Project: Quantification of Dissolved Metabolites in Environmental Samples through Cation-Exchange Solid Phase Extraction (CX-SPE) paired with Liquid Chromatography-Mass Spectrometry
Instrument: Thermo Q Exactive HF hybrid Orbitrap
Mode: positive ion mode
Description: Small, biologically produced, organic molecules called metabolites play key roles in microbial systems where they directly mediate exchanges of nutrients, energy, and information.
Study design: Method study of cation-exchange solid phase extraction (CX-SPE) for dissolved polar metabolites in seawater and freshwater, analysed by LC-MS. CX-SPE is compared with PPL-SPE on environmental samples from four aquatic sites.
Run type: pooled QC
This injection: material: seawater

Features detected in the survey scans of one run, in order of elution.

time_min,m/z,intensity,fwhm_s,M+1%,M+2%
7.68,141.066,5.5e4,23,-,-
7.68,447.692,3.8e4,16,-,-
7.68,466.991,2.9e4,37,-,-
7.68,392.672,2.7e4,12,-,-
7.68,216.124,2.0e4,9,-,-
7.68,164.107,1.7e4,7,-,-
7.70,232.062,4.1e4,81,-,-
7.70,123.081,2.5e4,26,-,-
7.71,68.050,3.2e4,57,-,-
7.71,237.076,2.8e4,109,-,-
7.71,61.068,2.3e4,20,-,-
7.71,109.040,2.2e4,14,-,-
7.71,176.092,2.0e4,9,-,-
7.71,152.071,1.9e4,46,-,-
7.71,244.118,1.8e4,5,-,-
7.71,245.150,1.7e4,8,-,-
7.73,119.084,5.1e4,12,-,-
7.73,316.101,4.9e4,34,-,-
7.73,430.058,4.7e4,12,-,-
7.73,551.210,2.6e4,6,-,-
7.73,160.108,2.5e4,35,-,-
7.73,158.118,2.4e4,92,-,-
7.73,120.093,2.2e4,9,-,-
7.73,159.092,2.2e4,15,-,-
7.73,126.086,2.2e4,7,-,-
7.73,139.097,1.8e4,9,-,-
7.73,120.081,1.4e4,9,-,-
7.74,123.103,6.8e4,14,-,-
7.74,85.029,3.1e4,21,-,-
7.74,155.082,1.9e4,9,-,-
7.74,232.137,1.9e4,16,-,-
7.76,291.112,6.5e4,11,-,-
7.76,286.249,4.9e4,189,-,-
7.76,222.113,2.9e4,20,-,-
7.76,146.060,2.2e4,12,-,-
7.76,67.030,2.2e4,17,-,-
7.76,313.143,2.1e4,14,-,-
7.76,437.611,2.1e4,8,-,-
7.76,139.143,2.0e4,5,-,-
7.76,319.055,1.9e4,30,-,-
7.76,523.231,1.8e4,10,-,-
7.78,218.970,5.7e4,11,-,-
7.78,641.146,3.7e4,10,-,-
7.78,126.078,3.5e4,32,-,-
7.78,115.051,2.2e4,9,-,-
7.78,659.287,2.2e4,9,-,-
7.78,410.375,2.2e4,9,-,-
7.78,62.073,2.1e4,8,-,-
7.79,368.601,3.2e4,39,-,-
7.79,512.504,2.0e4,16,-,-
7.79,141.139,1.8e4,7,-,-
7.79,132.056,1.8e4,24,-,-
7.81,166.059,3.1e4,20,-,-
7.81,262.144,1.9e4,11,-,-
7.82,144.077,5.5e4,111,-,-
7.82,84.081,2.6e4,11,-,-
7.84,76.076,1.9e4,24,-,-
7.84,177.113,1.6e4,5,-,-
7.85,279.159,2.5e4,14,-,-
7.85,315.301,1.9e4,8,-,-
7.85,218.936,1.8e4,30,-,-
7.85,170.129,1.5e4,9,-,-
7.89,128.071,2.6e4,7,-,-
7.89,126.086,1.8e4,9,-,-
7.89,182.081,1.7e4,18,-,-
7.89,137.071,1.6e4,8,-,-
7.90,579.277,3.3e4,55,-,-
7.90,148.112,1.4e4,7,-,-
7.92,145.986,3.0e4,184,-,-
7.92,412.993,2.2e4,10,-,-
7.92,67.030,2.0e4,22,-,-
7.92,82.053,1.7e4,22,-,-
7.92,185.129,1.6e4,10,-,-
7.92,351.991,1.5e4,5,-,-
7.93,266.124,4.2e4,13,-,-
7.93,133.072,2.9e4,10,-,-
7.93,462.143,2.0e4,26,-,-
7.93,427.155,1.9e4,28,-,-
7.93,140.057,1.8e4,10,-,-
7.93,146.081,1.4e4,8,-,-
7.95,166.108,5.1e4,13,-,-
7.95,349.994,2.2e4,30,-,-
7.95,316.188,2.1e4,29,-,-
7.97,163.050,2.4e4,12,-,-
7.97,234.185,1.6e4,12,-,-
7.98,252.025,2.1e4,14,-,-
7.98,141.034,1.8e4,11,-,-
8.00,467.147,5.6e4,64,-,-
8.00,245.096,2.3e4,30,-,-
8.00,561.082,2.2e4,23,-,-
8.00,98.061,2.0e4,36,-,-
8.00,120.056,1.9e4,15,-,-
8.00,680.480,1.7e4,6,-,-
8.00,163.087,1.5e4,8,-,-
8.01,179.035,8.2e4,81,-,-
8.01,445.667,5.5e4,64,-,-
8.01,579.688,3.3e4,27,-,-
8.01,307.044,2.6e4,16,-,-
8.01,590.064,2.4e4,14,-,-
8.01,100.051,2.3e4,18,-,-
8.01,315.301,2.1e4,9,-,-
8.01,153.066,2.1e4,22,-,-
8.01,371.229,2.0e4,26,-,-
8.01,138.969,1.9e4,18,-,-
8.01,397.580,1.8e4,10,-,-
8.01,176.092,1.4e4,10,-,-
8.03,327.141,6.0e4,15,-,-
8.03,714.211,2.0e4,9,-,-
8.03,244.134,1.9e4,13,-,-
8.03,235.108,1.8e4,22,-,-
8.04,269.088,5.4e4,14,-,-
8.04,139.143,2.8e4,10,-,-
8.04,124.040,2.2e4,23,-,-
8.04,103.956,2.1e4,55,-,-
8.04,351.991,1.6e4,8,-,-
8.04,121.076,1.4e4,11,-,-
8.06,177.033,6.0e4,11,-,-
8.06,126.078,2.9e4,19,-,-
8.06,466.991,2.9e4,29,-,-
8.06,120.081,1.8e4,11,-,-
8.06,156.991,1.7e4,7,-,-
8.06,161.096,1.6e4,20,-,-
8.06,91.042,1.5e4,9,-,-
8.08,212.258,1.8e4,7,-,-
8.08,352.260,1.6e4,12,-,-
8.09,475.143,4.4e4,58,-,-
8.09,243.134,2.0e4,30,-,-
8.09,177.114,1.3e4,10,-,-
8.11,379.172,2.1e4,25,-,-
8.11,222.113,1.8e4,8,-,-
8.11,392.672,1.8e4,9,-,-
8.11,272.152,1.4e4,12,-,-
8.12,236.082,5.2e4,17,-,-
8.12,181.097,3.1e4,126,-,-
8.12,278.903,2.6e4,40,-,-
8.12,411.261,2.1e4,44,-,-
8.12,280.121,2.1e4,11,-,-
8.12,285.181,1.9e4,16,-,-
8.12,485.135,1.7e4,4,-,-
8.12,410.183,1.7e4,17,-,-
8.12,168.946,1.4e4,8,-,-
8.14,551.211,2.5e4,13,-,-
8.14,154.086,2.2e4,16,-,-
8.14,208.170,2.2e4,9,-,-
8.14,213.160,2.1e4,31,-,-
8.14,422.203,1.8e4,33,-,-
8.14,540.534,1.8e4,5,-,-
8.14,523.232,1.7e4,23,-,-
8.14,224.092,1.5e4,4,-,-
8.14,294.134,1.5e4,9,-,-
8.14,218.211,1.4e4,10,-,-
8.15,97.065,1.9e4,16,-,-
8.15,335.158,1.8e4,15,-,-
8.15,157.134,1.8e4,11,-,-
8.15,155.082,1.7e4,16,-,-
8.15,137.071,1.5e4,11,-,-
8.17,140.959,2.8e4,80,-,-
8.17,298.176,2.2e4,47,-,-
8.17,358.162,2.1e4,26,-,-
8.17,400.888,1.8e4,10,-,-
8.19,461.139,9.2e4,65,-,-
8.19,456.156,2.8e4,24,-,-
8.19,128.071,2.1e4,26,-,-
8.19,312.144,1.9e4,12,-,-
8.19,141.102,1.7e4,7,-,-
8.19,104.107,1.5e4,6,-,-
8.20,578.275,8.9e4,129,-,-
8.20,189.020,2.5e4,34,-,-
8.20,659.287,2.1e4,10,-,-
8.20,100.040,1.8e4,30,-,-
8.20,326.160,1.7e4,8,-,-
8.22,340.123,5.9e4,28,-,-
8.22,160.108,4.3e4,14,-,-
8.22,352.047,3.2e4,12,-,-
8.22,232.137,2.1e4,24,-,-
8.22,174.124,2.0e4,10,-,-
8.22,266.173,1.7e4,10,-,-
8.22,394.190,1.7e4,7,-,-
8.22,207.124,1.6e4,14,-,-
8.22,82.049,1.5e4,8,-,-
8.22,174.113,1.5e4,15,-,-
8.24,121.040,8.8e4,15,-,-
8.24,156.102,1.9e4,10,-,-
8.25,340.619,3.3e4,27,-,-
8.25,133.063,3.1e4,5,-,-
8.25,185.165,2.4e4,44,-,-
8.25,112.040,2.4e4,22,-,-
8.25,96.058,2.3e4,62,-,-
8.25,102.055,2.1e4,26,-,-
8.25,335.158,1.9e4,6,-,-
8.25,244.133,1.7e4,11,-,-
8.25,163.087,1.6e4,19,-,-
8.27,196.108,2.9e4,14,-,-
8.27,135.044,1.9e4,24,-,-
8.27,297.192,1.8e4,9,-,-
8.27,113.060,1.7e4,18,-,-
8.27,590.064,1.6e4,7,-,-
8.28,372.962,2.2e4,25,-,-
8.28,127.062,2.0e4,12,-,-
8.28,114.055,1.7e4,15,-,-
8.28,245.113,1.3e4,9,-,-
8.30,133.063,3.1e4,10,-,-
8.30,113.046,1.7e4,24,-,-
8.31,178.108,4.2e4,12,-,-
8.31,229.199,2.4e4,27,-,-
8.31,182.081,1.4e4,7,-,-
8.33,251.223,3.2e4,160,-,-
8.33,179.118,2.0e4,14,-,-
8.33,102.034,1.8e4,14,-,-
8.34,177.114,1.7e4,10,-,-
8.36,97.065,1.9e4,11,-,-
8.36,82.053,1.6e4,11,-,-
8.36,758.160,1.5e4,12,-,-
8.38,126.086,2.0e4,41,-,-
8.38,176.092,1.7e4,23,-,-
8.38,155.082,1.6e4,5,-,-
8.39,86.097,2.1e4,6,-,-
8.39,140.107,1.9e4,9,-,-
8.39,268.154,1.6e4,8,-,-
8.41,105.045,9.7e4,8,-,-
8.41,439.891,4.9e4,9,-,-
8.41,140.034,4.5e4,14,-,-
8.41,441.889,2.9e4,8,-,-
8.41,180.160,2.3e4,119,-,-
8.41,760.158,2.2e4,11,-,-
8.41,136.076,2.0e4,26,-,-
8.41,244.118,1.9e4,29,-,-
8.41,137.071,1.8e4,19,-,-
8.41,198.037,1.6e4,5,-,-
8.42,140.082,1.0e5,4,-,-
8.42,102.067,9.0e4,4,-,-
8.42,497.119,7.4e4,13,-,-
8.42,496.120,6.4e4,12,-,-
8.42,650.979,5.8e4,9,-,-
8.42,141.066,5.5e4,12,-,-
8.42,154.097,5.3e4,4,-,-
8.42,613.246,5.3e4,127,-,-
8.42,139.098,4.8e4,4,-,-
8.42,524.216,4.6e4,24,-,-
8.42,275.104,4.5e4,4,-,-
8.42,391.574,3.9e4,12,-,-
8.42,379.172,3.4e4,56,-,-
8.42,442.528,3.4e4,6,-,-
8.42,133.063,3.4e4,10,-,-
8.42,652.977,3.3e4,7,-,-
8.42,175.098,3.3e4,19,-,-
8.42,108.056,3.2e4,34,-,-
8.42,227.614,3.2e4,38,-,-
8.42,141.114,3.2e4,52,-,-
8.42,226.108,3.0e4,34,-,-
8.42,224.100,2.9e4,100,-,-
8.42,76.076,2.9e4,10,-,-
8.42,600.025,2.8e4,6,-,-
8.42,193.002,2.5e4,61,-,-
8.42,184.108,2.5e4,8,-,-
8.42,410.375,2.4e4,19,-,-
8.42,512.503,2.4e4,16,-,-
8.42,153.102,2.4e4,46,-,-
8.42,532.721,2.4e4,26,-,-
8.42,181.109,2.4e4,12,-,-
8.42,108.081,2.3e4,10,-,-
8.42,130.061,2.3e4,22,-,-
8.42,100.040,2.2e4,29,-,-
8.42,85.040,2.2e4,33,-,-
8.42,648.981,2.2e4,7,-,-
8.42,599.026,2.1e4,5,-,-
8.42,141.102,2.1e4,8,-,-
8.42,393.944,2.1e4,6,-,-
8.42,289.176,1.9e4,17,-,-
8.42,247.166,1.8e4,6,-,-
8.42,170.027,1.7e4,12,-,-
8.44,616.264,2.0e4,41,-,-
8.44,245.149,1.7e4,21,-,-
8.46,84.081,2.4e4,23,-,-
8.46,180.044,1.7e4,12,-,-
8.47,390.575,2.9e4,11,-,-
8.47,453.190,2.4e4,8,-,-
8.47,335.158,2.1e4,33,-,-
8.47,354.051,1.8e4,10,-,-
8.47,391.190,1.5e4,13,-,-
8.49,455.182,3.3e4,14,-,-
8.49,122.060,2.1e4,63,-,-
8.49,134.071,2.1e4,15,-,-
8.49,186.076,2.0e4,11,-,-
8.49,157.134,2.0e4,8,-,-
8.49,352.260,1.6e4,28,-,-
8.49,68.462,1.6e4,10,-,-
8.50,602.662,2.4e4,8,-,-
8.50,401.248,2.2e4,25,-,-
8.52,142.123,1.9e4,39,-,-
8.52,232.137,1.8e4,12,-,-
8.52,98.061,1.8e4,7,-,-
8.53,302.146,9.1e4,12,-,-
8.53,244.080,8.8e4,14,-,-
8.53,204.087,3.9e4,21,-,-
8.53,239.149,2.2e4,26,-,-
8.53,169.097,1.8e4,13,-,-
8.53,174.112,1.6e4,7,-,-
8.55,223.116,2.5e4,12,-,-
8.55,222.097,2.2e4,15,-,-
8.55,279.159,2.1e4,32,-,-
8.55,124.040,1.8e4,11,-,-
8.55,164.107,1.6e4,6,-,-
8.55,181.170,1.5e4,12,-,-
8.55,282.049,1.4e4,6,-,-
8.57,477.163,9.5e4,9,21,-
8.57,358.162,2.6e4,43,-,-
8.57,113.054,2.5e4,12,-,-
8.57,131.126,2.4e4,85,-,-
8.57,474.646,2.3e4,9,-,-
8.57,125.130,2.2e4,8,-,-
8.57,422.203,1.7e4,7,-,-
8.57,141.102,1.7e4,10,-,-
8.57,326.160,1.6e4,8,-,-
8.58,340.619,3.2e4,51,-,-
8.58,92.071,2.3e4,52,-,-
8.58,227.175,1.9e4,26,-,-
8.58,371.229,1.9e4,11,-,-
8.58,369.599,1.7e4,7,-,-
8.58,137.107,1.7e4,9,-,-
8.58,714.212,1.7e4,5,-,-
8.58,175.108,1.6e4,15,-,-
8.58,421.173,1.6e4,7,-,-
8.58,86.097,1.5e4,12,-,-
8.60,80.132,1.0e5,11,-,-
8.60,162.113,3.9e4,19,-,-
8.60,455.167,2.6e4,12,-,-
8.60,372.961,2.3e4,19,-,-
8.60,141.114,2.2e4,41,-,-
8.60,551.211,2.0e4,7,-,-
8.60,469.704,2.0e4,28,-,-
8.60,183.048,1.8e4,7,-,-
8.60,154.086,1.6e4,8,-,-
8.60,401.207,1.5e4,8,-,-
8.60,179.118,1.5e4,7,-,-
8.61,314.018,3.6e4,43,-,-
8.61,154.050,3.0e4,54,-,-
8.61,657.255,2.8e4,46,-,-
8.61,316.188,2.2e4,9,-,-
8.61,158.118,2.1e4,58,-,-
8.61,194.129,1.8e4,8,-,-
8.61,161.092,1.5e4,6,-,-
8.64,580.687,2.0e4,7,-,-
8.64,179.065,1.8e4,12,-,-
8.64,134.118,1.8e4,8,-,-
8.64,382.201,1.7e4,9,-,-
8.64,168.066,1.5e4,8,-,-
8.66,236.082,5.6e4,55,-,-
8.66,160.108,2.1e4,8,-,-
8.66,427.155,1.7e4,5,-,-
8.68,336.148,1.8e4,9,-,-
8.68,421.049,1.7e4,7,-,-
8.68,180.109,1.6e4,8,-,-
8.68,127.076,1.4e4,7,-,-
8.69,193.010,2.3e4,10,-,-
8.69,152.071,2.1e4,35,-,-
8.69,89.060,1.3e4,8,-,-
8.71,317.171,2.5e4,141,-,-
8.71,157.134,1.7e4,5,-,-
8.72,138.974,5.7e4,11,-,-
8.72,466.991,3.3e4,49,-,-
8.72,579.688,2.5e4,25,-,-
8.72,97.065,1.8e4,20,-,-
8.72,462.143,1.8e4,12,-,-
8.72,170.093,1.5e4,10,-,-
8.74,190.013,3.2e4,10,-,-
8.74,202.180,1.5e4,14,-,-
8.75,133.063,3.1e4,8,-,-
8.75,137.071,1.8e4,7,-,-
8.75,319.055,1.7e4,5,-,-
8.75,398.126,1.7e4,19,-,-
8.75,149.060,1.7e4,7,-,-
8.75,156.102,1.6e4,7,-,-
8.75,88.040,1.6e4,16,-,-
8.75,540.535,1.5e4,9,-,-
8.77,474.145,6.8e4,23,-,-
8.77,232.062,3.5e4,46,-,-
8.77,184.108,2.1e4,23,-,-
8.77,515.988,1.6e4,6,-,-
8.79,580.687,1.8e4,24,-,-
8.79,551.210,1.6e4,11,-,-
8.79,410.374,1.6e4,6,-,-
8.79,128.071,1.5e4,8,-,-
8.79,178.986,1.4e4,8,-,-
8.80,445.667,6.2e4,32,-,-
8.80,106.053,5.9e4,15,-,-
8.80,181.033,4.9e4,45,-,-
8.80,278.903,3.2e4,41,-,-
8.80,188.128,2.4e4,35,-,-
8.80,427.155,2.0e4,8,-,-
8.80,525.106,1.6e4,8,-,-
8.80,156.991,1.5e4,9,-,-
8.82,96.056,9.0e4,10,-,-
8.82,333.169,6.5e4,12,-,-
8.82,340.123,5.9e4,39,-,-
8.82,120.056,4.6e4,13,-,-
8.82,85.051,3.1e4,9,-,-
8.82,430.022,2.5e4,42,-,-
8.82,97.051,2.3e4,10,-,-
8.82,67.030,1.8e4,57,-,-
